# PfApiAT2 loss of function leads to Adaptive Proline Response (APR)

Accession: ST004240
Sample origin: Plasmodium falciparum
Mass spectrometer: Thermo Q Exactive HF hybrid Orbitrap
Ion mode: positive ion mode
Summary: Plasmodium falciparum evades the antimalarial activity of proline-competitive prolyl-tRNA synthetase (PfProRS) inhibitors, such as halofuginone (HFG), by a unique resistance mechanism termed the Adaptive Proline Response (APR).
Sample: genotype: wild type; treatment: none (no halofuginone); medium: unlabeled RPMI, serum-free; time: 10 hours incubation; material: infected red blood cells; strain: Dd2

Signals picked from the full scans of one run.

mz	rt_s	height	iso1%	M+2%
298.187	677	4.4e5	-	-
184.067	679	2.3e6	-	-
146.982	679	9.7e5	-	-
228.037	679	5.9e5	-	-
186.213	679	5.5e5	-	-
405.093	679	3.3e5	-	-
411.102	679	2.9e5	-	-
72.081	679	2.0e6	-	-
98.984	679	2.8e5	-	-
86.096	680	2.6e5	-	-
129.102	681	3.3e5	-	-
216.096	681	2.7e5	-	-
72.081	682	1.9e6	-	-
112.112	682	1.8e6	-	-
141.958	682	1.8e6	-	-
146.159	682	6.1e5	-	-
186.213	682	5.6e5	-	-
118.086	683	1.2e6	-	-
129.102	683	5.7e5	-	-
146.170	683	5.3e5	-	-
186.229	683	3.9e5	-	-
214.099	683	3.3e5	-	-
86.096	684	3.5e5	-	-
146.160	684	4.7e5	-	-
72.081	685	2.0e6	-	-
186.229	685	4.8e5	-	-
185.071	685	7.7e5	-	-
130.142	685	6.5e5	-	-
118.086	686	1.4e6	-	-
189.149	686	4.6e5	-	-
189.168	686	3.2e5	-	-
190.157	686	6.6e5	-	-
187.218	686	3.1e5	-	-
211.141	687	3.8e5	-	-
372.225	687	2.9e5	-	-
146.981	687	2.7e5	-	-
130.086	688	2.1e6	7	-
161.165	688	5.7e5	-	-
214.647	689	6.8e5	-	-
143.997	689	3.9e5	-	-
118.086	690	1.2e6	-	-
146.159	690	5.8e5	-	-
102.128	690	4.3e5	-	-
185.071	691	5.6e5	-	-
214.100	691	4.0e5	-	-
215.089	692	2.8e5	-	-
146.171	692	6.5e5	-	-
146.981	692	3.0e5	-	-
72.081	693	2.1e6	-	-
184.065	693	8.7e5	-	-
146.159	693	6.1e5	-	-
186.213	693	5.3e5	-	-
184.067	693	6.6e5	-	-
112.112	694	2.0e6	-	-
186.213	694	6.5e5	-	-
187.218	694	3.0e5	-	-
118.086	695	1.4e6	-	-
72.081	695	1.9e6	-	-
214.079	696	4.3e5	-	-
107.070	696	3.4e5	-	-
187.218	696	3.1e5	-	-
252.162	697	2.0e6	28	-
186.230	697	5.8e5	-	-
187.218	699	2.9e5	-	-
141.958	699	1.6e6	5	-
179.627	699	3.4e5	18	-
123.056	700	3.2e5	-	-
112.112	700	1.9e6	-	-
146.159	700	5.6e5	-	-
229.154	700	2.9e5	-	-
84.960	700	6.0e5	-	-
186.232	701	4.6e5	-	-
179.627	702	3.6e5	-	-
187.218	702	3.0e5	-	-
216.096	702	2.9e5	-	-
72.081	702	1.9e6	-	-
489.114	703	2.6e6	19	4
112.112	703	1.6e6	-	-
118.086	703	1.5e6	-	-
146.159	703	6.3e5	-	-
214.080	703	4.1e5	-	-
245.060	703	4.0e5	-	-
112.051	703	3.6e5	-	-
146.159	704	5.3e5	-	-
141.958	705	2.1e6	-	-
124.087	705	5.9e5	-	-
146.159	705	5.4e5	-	-
112.112	706	1.6e6	-	-
187.218	706	2.8e5	-	-
159.969	707	2.0e6	-	-
144.982	707	8.3e5	-	-
113.964	707	5.9e5	-	-
186.213	707	5.3e5	-	-
139.963	707	3.2e5	-	-
146.154	707	2.9e5	-	-
186.213	709	4.9e5	-	-
72.081	709	1.7e6	-	-
125.986	709	1.3e6	-	-
146.172	709	5.0e5	-	-
124.087	709	4.5e5	-	-
